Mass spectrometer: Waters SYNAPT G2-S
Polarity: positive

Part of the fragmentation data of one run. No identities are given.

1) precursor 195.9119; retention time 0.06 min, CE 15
118.920:659 120.955:545 135.948:318 136.930:454 138.952:590 138.963:522 148.096:522 149.840:795 153.169:363 156.129:636 159.975:999 165.072:340 174.808:704 178.849:386 179.897:363

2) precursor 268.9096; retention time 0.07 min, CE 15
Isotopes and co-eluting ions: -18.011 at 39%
109.910:631 128.049:965 132.903:999 133.914:798 134.914:297 149.904:297 149.922:371 150.114:371 151.919:464 153.994:779 162.976:482 166.933:390 182.935:445 208.870:909 209.938:352 210.880:426 224.155:631 254.098:594

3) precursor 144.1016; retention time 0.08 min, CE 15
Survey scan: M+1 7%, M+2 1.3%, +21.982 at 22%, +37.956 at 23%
120.025:212 144.100:215 144.104:999

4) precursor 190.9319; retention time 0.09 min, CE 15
105.959:919 115.936:639 116.930:639 130.915:999 178.053:599 179.918:799

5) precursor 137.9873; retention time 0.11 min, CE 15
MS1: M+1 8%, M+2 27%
107.208:624 133.337:999

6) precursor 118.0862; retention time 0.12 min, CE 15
101.479:999 108.803:930

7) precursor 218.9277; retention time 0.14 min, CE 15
103.070:524 117.909:670 118.922:624 135.920:624 143.072:824 178.906:575 196.922:999

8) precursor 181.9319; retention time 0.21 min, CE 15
113.963:999 120.053:552 154.984:554 166.078:970

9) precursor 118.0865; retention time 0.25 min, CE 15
101.226:999 103.675:999 105.057:888

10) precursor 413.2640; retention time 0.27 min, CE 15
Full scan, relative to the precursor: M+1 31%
130.910:313 171.856:298 202.826:283 248.820:313 248.844:313 249.836:626 254.298:418 256.823:313 264.863:328 267.843:865 294.736:418 301.145:358 311.838:313 316.814:328 332.752:358 338.365:581 339.826:313 413.261:999

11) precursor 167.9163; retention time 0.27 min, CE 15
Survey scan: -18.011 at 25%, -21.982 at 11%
155.850:999

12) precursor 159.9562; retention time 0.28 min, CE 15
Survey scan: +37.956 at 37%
115.056:999

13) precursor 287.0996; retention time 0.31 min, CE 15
105.958:57 115.967:63 130.907:44 132.906:49 150.916:63 169.913:52 192.869:41 193.867:57 209.873:999 226.889:59 227.875:48 227.882:241 227.887:192 228.882:50 250.895:59 257.790:59 258.032:43 287.098:126

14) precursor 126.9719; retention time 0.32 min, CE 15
123.940:999

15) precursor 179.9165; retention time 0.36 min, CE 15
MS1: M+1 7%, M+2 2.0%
109.075:999 116.973:851 136.023:814

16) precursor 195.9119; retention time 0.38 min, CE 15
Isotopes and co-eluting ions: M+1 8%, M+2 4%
106.991:337 116.931:363 118.920:269 119.893:311 121.089:246 124.050:221 125.878:480 125.982:311 134.884:246 137.950:298 138.070:337 138.952:272 138.965:999 154.929:324 159.806:311 162.953:272 165.193:688 168.945:234

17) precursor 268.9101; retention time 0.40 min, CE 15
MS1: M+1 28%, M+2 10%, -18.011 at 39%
125.092:820 126.930:588 133.904:441 133.913:558 134.975:558 146.928:705 150.938:588 166.935:793 167.922:558 168.924:999 174.901:764 184.945:470 190.194:793 190.807:705 200.857:470 210.845:676 210.877:558 248.820:500

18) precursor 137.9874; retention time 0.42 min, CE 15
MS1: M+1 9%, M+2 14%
121.041:999

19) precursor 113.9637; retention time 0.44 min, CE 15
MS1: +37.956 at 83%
100.043:400 110.642:999 111.319:657

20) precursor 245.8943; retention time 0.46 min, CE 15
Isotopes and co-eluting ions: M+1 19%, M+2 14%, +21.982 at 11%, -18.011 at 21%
132.904:999 144.867:222 149.906:327 150.916:187 166.931:401 167.914:699 182.110:140 194.933:187 200.933:215 225.936:177

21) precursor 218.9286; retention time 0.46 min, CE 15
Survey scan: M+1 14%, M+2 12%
118.919:792 128.063:732 130.900:358 132.900:999 133.079:509 143.073:415 149.914:377 179.923:565 190.851:339 201.786:490

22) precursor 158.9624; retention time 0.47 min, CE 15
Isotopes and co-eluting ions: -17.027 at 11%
105.070:999 113.029:824

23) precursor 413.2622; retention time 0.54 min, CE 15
121.882:765 138.976:418 179.090:534 248.830:696 263.861:487 264.799:394 293.824:534 301.140:928 308.841:951 308.881:999 317.869:696 332.064:371 357.813:534 357.846:441 376.818:464 405.927:649 409.031:626 413.268:557

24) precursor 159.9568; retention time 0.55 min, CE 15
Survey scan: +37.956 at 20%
133.067:999 149.095:648

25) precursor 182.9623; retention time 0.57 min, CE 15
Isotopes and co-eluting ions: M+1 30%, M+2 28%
116.042:552 124.085:569 126.090:277 126.973:292 127.976:476 127.981:430 128.978:446 139.951:303 144.946:365 165.091:415 168.961:351 179.929:230 180.072:999

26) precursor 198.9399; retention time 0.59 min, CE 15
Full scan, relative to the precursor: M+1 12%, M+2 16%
108.962:999 109.964:361 110.060:157 110.962:195 112.922:99 124.938:188 126.938:225 128.967:120 135.987:136 137.019:188 144.984:94 154.964:103 154.970:133 159.989:225 170.025:136 182.963:256 183.933:99 193.069:115

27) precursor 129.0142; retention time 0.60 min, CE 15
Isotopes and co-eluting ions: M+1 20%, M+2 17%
101.021:604 101.501:999 110.009:762 123.990:972

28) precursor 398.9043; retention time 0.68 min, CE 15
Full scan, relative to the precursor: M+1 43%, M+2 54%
114.895:160 136.063:206 180.903:339 196.877:304 196.882:337 198.876:108 202.883:302 212.852:999 218.860:885 220.856:126 234.833:341 262.843:149 264.859:143 278.815:114 285.090:146 304.837:149 320.811:112 336.783:283

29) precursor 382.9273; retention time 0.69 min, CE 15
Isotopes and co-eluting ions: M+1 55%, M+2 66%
106.035:118 127.023:165 164.929:257 173.030:131 180.904:286 196.877:999 196.882:608 198.868:359 198.877:314 199.007:148 202.883:338 212.853:399 218.860:763 219.203:131 262.843:139 306.833:127 320.803:385 320.812:325

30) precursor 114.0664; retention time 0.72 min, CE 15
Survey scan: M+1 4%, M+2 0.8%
101.919:39 114.066:999

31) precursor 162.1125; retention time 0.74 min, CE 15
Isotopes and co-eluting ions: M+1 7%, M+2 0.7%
100.112:491 102.092:718 102.926:263 106.065:929 109.079:333 138.090:894 147.093:421 162.114:999

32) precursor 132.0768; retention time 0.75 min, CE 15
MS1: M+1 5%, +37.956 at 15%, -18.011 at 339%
132.077:999

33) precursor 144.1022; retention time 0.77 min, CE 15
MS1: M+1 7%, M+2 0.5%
102.055:22 144.102:999

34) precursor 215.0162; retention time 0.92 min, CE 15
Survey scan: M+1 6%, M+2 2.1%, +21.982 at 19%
115.085:296 116.068:340 136.928:999 142.091:222 144.105:355 148.007:296 156.080:444 157.095:384 158.077:171 158.082:624 160.048:606 170.119:310 171.072:997 171.078:270 172.096:591 200.102:562 203.026:444 204.127:488

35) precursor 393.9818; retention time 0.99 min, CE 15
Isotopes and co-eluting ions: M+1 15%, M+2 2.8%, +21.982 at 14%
101.978:210 111.960:307 113.941:360 114.950:245 116.926:261 129.971:494 131.950:369 133.967:196 140.907:191 145.968:389 173.960:411 181.005:238 184.094:345 201.955:999 202.955:183 202.962:195 217.872:252 218.098:313

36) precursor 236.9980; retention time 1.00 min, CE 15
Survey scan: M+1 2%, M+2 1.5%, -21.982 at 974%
113.006:319 132.011:330 132.906:278 135.029:453 140.034:307 154.891:287 156.985:494 165.065:999 179.079:556 179.117:278 192.086:350 193.062:330 195.078:360 196.098:917 209.935:288 213.128:350 218.099:278 224.144:340

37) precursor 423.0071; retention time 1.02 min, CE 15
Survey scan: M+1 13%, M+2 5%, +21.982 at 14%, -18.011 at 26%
108.960:95 114.055:118 122.975:139 124.990:999 128.984:90 131.073:101 150.972:151 168.982:141 169.985:187 186.991:122 226.952:109 229.152:90 231.080:87 241.088:92 294.026:101 296.925:164 327.981:86 328.075:149

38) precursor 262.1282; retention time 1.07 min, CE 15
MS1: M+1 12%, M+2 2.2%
101.024:547 102.023:434 114.959:415 118.919:622 119.086:659 132.989:396 138.054:447 139.976:452 144.103:978 150.059:490 150.078:452 157.078:396 164.916:622 179.085:452 181.050:396 193.047:415 198.111:490 204.861:999

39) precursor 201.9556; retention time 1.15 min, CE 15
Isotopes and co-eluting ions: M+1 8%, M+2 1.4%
124.992:259 127.095:141 131.048:167 138.962:190 138.971:350 142.085:251 144.968:182 148.116:327 149.908:205 150.967:228 158.024:243 158.127:999 158.134:138 169.017:167 172.063:167 175.083:182 191.087:144 199.061:266

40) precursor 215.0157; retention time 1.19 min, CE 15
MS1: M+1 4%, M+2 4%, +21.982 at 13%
107.996:194 110.072:281 118.066:229 118.917:209 119.049:133 136.077:953 137.988:306 139.003:999 140.007:148 140.989:199 145.051:153 147.996:153 154.811:148 171.084:158 171.991:148 172.835:133 186.110:179 190.001:133

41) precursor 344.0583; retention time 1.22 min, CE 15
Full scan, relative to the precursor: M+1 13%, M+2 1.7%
109.050:434 110.035:999 118.921:521 150.056:782 163.005:536 163.976:434 165.963:434 168.067:507 168.103:420 170.047:536 183.984:724 184.044:420 192.910:608 196.013:434 201.007:463 225.178:420 232.129:652 257.040:449

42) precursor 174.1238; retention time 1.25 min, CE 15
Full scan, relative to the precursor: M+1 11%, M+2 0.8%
105.034:577 108.060:288 113.039:461 113.073:327 122.051:346 129.017:538 130.064:999 132.044:749 132.081:500 139.005:269 140.004:269 142.188:403 146.068:423 149.991:980 152.964:461 154.924:500 174.125:903

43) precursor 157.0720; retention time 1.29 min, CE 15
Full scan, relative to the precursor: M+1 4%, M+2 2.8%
110.071:246 115.053:324 128.064:720 130.063:999 132.999:325

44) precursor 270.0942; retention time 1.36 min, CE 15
101.964:440 109.079:290 110.075:301 122.023:999 124.990:301 139.051:505 148.004:311 150.911:451 152.029:398 155.057:451 159.029:279 166.932:387 184.053:387 184.111:387 185.185:451 193.022:537 212.867:322 252.015:322

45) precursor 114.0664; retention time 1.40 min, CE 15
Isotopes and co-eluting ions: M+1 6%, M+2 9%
114.064:999

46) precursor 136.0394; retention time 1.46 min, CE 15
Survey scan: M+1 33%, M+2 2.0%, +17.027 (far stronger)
103.876:538 111.038:681 112.940:653 119.034:999 136.036:846

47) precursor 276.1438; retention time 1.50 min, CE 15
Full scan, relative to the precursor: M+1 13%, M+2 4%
103.037:213 108.044:220 114.052:459 118.920:188 121.089:336 122.999:168 128.067:242 132.904:226 141.052:265 168.023:207 174.093:181 186.926:181 192.060:201 198.888:233 199.057:220 201.042:253 201.047:999 232.064:188

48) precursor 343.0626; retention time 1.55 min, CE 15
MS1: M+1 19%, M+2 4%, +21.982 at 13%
106.067:541 152.070:462 154.038:370 155.057:409 160.086:567 166.084:999 166.089:636 181.964:554 186.971:567 196.954:435 209.986:370 218.870:541 224.946:515 230.052:370 238.018:475 282.979:370 283.127:541 298.065:396

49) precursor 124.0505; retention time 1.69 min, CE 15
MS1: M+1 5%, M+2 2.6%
122.078:736 124.050:999

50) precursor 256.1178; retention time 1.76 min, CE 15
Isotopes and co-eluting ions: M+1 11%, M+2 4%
108.080:935 110.072:516 113.026:516 118.065:644 119.073:806 154.067:564 169.058:644 171.047:532 171.954:483 177.067:692 192.140:596 194.087:483 195.022:500 196.087:596 211.076:620 220.168:951 237.122:806 238.145:999

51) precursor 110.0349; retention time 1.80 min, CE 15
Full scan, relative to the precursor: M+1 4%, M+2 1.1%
110.067:999

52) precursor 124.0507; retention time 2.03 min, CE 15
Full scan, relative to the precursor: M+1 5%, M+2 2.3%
102.035:535 124.051:999

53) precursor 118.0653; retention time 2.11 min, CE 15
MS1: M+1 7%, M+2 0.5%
103.053:999 118.062:384

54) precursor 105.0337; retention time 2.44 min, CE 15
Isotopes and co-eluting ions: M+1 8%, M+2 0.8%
105.033:999

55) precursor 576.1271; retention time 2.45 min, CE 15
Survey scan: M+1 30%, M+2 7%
124.004:223 163.002:195 174.023:999 181.998:200 207.913:263 218.010:341 218.017:276 224.033:268 261.054:186 263.073:263 264.026:250 315.077:186 330.041:186 331.985:182 368.030:277 397.068:344 400.116:265 445.173:204

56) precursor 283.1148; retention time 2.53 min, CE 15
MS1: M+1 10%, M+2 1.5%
130.064:19 134.058:20 144.945:22 159.117:17 164.045:18 166.120:24 179.986:24 193.056:19 195.008:23 200.874:17 226.051:20 230.048:16 239.125:19 243.130:16 257.095:21 258.721:18 276.306:22 283.114:999

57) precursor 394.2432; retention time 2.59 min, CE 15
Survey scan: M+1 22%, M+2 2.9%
105.070:170 122.973:119 144.046:411 163.108:119 175.070:140 176.069:143 181.068:143 188.084:155 207.101:164 219.061:672 220.095:120 221.080:999 259.083:256 314.139:195 338.216:122 355.045:134 366.754:128 380.168:140

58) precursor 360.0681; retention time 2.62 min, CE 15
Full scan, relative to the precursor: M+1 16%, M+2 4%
120.084:350 144.042:361 169.076:441 180.955:345 182.098:361 197.069:425 198.079:712 199.087:767 199.123:993 213.097:395 227.079:750 255.112:683 271.108:420 273.124:999 274.126:599 283.108:510 301.114:439 301.121:531

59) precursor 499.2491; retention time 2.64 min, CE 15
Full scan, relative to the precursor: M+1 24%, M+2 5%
133.087:166 149.059:118 173.975:188 199.024:138 211.071:166 229.048:166 233.114:171 239.009:141 279.969:188 284.985:135 305.107:123 308.087:118 314.977:128 323.219:999 324.151:138 324.220:364 326.136:173 499.246:754

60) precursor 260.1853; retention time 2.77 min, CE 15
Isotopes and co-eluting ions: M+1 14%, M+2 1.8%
127.054:322 128.062:406 132.976:287 144.047:462 145.065:273 160.075:999 161.078:473 162.964:315 162.983:273 167.084:490 170.062:336 172.075:364 177.971:308 178.982:327 179.992:273 183.116:371 193.082:287 234.124:287

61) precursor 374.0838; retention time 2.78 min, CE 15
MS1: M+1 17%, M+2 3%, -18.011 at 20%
100.990:255 107.050:219 135.100:184 148.986:373 149.095:184 163.007:999 176.065:243 184.118:219 187.109:201 188.016:201 196.075:201 203.110:245 213.096:207 226.971:197 264.062:243 329.125:433 358.173:184 359.241:213

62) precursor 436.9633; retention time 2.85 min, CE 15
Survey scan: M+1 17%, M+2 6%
119.050:362 130.065:274 137.059:505 175.040:280 187.027:236 191.069:192 227.118:325 243.756:208 244.085:368 245.992:302 247.098:204 250.129:258 260.131:296 262.997:379 263.091:999 301.091:198 313.127:214 359.127:208

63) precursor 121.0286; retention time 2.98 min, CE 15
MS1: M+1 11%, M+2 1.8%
102.683:999

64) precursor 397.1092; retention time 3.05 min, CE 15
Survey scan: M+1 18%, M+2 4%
114.973:46 125.073:47 132.068:44 149.096:64 151.045:46 159.117:44 180.067:310 181.083:47 184.822:53 185.205:45 189.128:55 206.159:53 212.052:49 221.077:401 222.078:66 223.093:999 224.091:55 349.152:73

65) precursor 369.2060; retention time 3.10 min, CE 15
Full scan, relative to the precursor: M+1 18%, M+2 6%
105.071:59 172.080:44 175.079:65 177.051:66 179.115:67 193.114:48 193.126:52 194.051:57 206.094:45 247.169:69 248.040:42 251.042:41 257.819:80 277.140:41 285.200:43 291.189:72 310.097:42 369.206:999

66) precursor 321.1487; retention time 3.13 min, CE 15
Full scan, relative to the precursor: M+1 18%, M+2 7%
121.979:394 121.983:696 135.996:493 139.010:545 147.974:467 148.078:440 150.101:426 155.058:402 160.111:480 176.000:597 181.053:519 216.006:467 221.032:479 226.107:415 253.049:587 258.162:415 307.128:402 312.058:999

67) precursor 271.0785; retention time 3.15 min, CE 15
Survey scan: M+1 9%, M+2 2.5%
123.957:862 132.081:465 133.912:630 161.186:766 170.059:534 171.934:630 172.097:630 174.076:478 175.031:534 183.991:753 185.072:739 185.098:999 189.244:479 189.969:753 195.120:493 202.022:588 230.936:671 237.030:561

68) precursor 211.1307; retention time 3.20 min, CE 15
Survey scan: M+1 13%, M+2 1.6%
103.054:922 124.059:563 129.957:897 131.049:692 136.086:692 141.065:563 142.079:476 147.954:999 151.037:512 153.066:410 153.072:781 154.061:794 164.078:487 166.021:487 169.066:794 180.030:563 193.053:999 196.057:897

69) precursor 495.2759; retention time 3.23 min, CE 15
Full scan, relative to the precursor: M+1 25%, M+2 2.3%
118.067:6 122.893:6 177.886:8 193.924:6 233.012:8 277.119:6 301.136:6 315.875:6 334.310:6 393.802:6 395.892:6 400.463:6 406.962:6 440.206:7 442.673:6 459.112:6 489.195:7 495.275:999

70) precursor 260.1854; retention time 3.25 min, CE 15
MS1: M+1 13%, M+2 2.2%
115.055:381 132.994:423 133.912:602 136.933:448 146.098:423 159.960:371 172.005:397 175.978:500 177.076:397 178.060:448 179.044:487 189.052:423 198.065:448 214.086:371 221.081:371 228.098:999 241.253:589 260.188:487

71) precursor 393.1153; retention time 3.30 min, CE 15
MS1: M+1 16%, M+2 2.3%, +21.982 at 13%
135.092:156 135.116:165 147.122:204 161.004:165 178.973:156 184.102:195 199.019:212 207.068:221 217.084:999 217.095:251 218.079:189 218.086:340 219.103:256 220.095:217 241.116:186 279.103:264 333.127:273 339.789:199

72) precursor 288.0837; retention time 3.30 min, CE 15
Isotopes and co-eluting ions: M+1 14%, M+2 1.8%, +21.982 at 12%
105.072:661 106.099:674 117.072:999 121.087:553 145.030:599 147.999:523 161.108:645 163.042:845 173.975:845 176.048:584 177.079:523 188.028:523 198.093:584 204.005:722 207.032:692 215.129:795 249.010:768 272.010:707

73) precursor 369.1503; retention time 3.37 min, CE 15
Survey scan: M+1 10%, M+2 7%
106.065:563 132.167:817 133.101:999 149.024:672 164.072:636 176.047:617 209.189:654 214.082:600 246.810:563 254.160:563 259.796:800 263.002:672 273.083:600 297.371:617 330.070:654 330.101:945 351.141:600 369.150:884

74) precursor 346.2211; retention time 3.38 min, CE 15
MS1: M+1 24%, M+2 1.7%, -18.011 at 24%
105.069:917 118.067:775 121.102:653 133.037:938 138.061:673 139.113:795 161.063:836 172.016:836 174.013:795 195.994:632 203.849:999 218.889:713 224.077:632 229.141:816 232.099:693 236.856:897 241.147:653 286.930:734
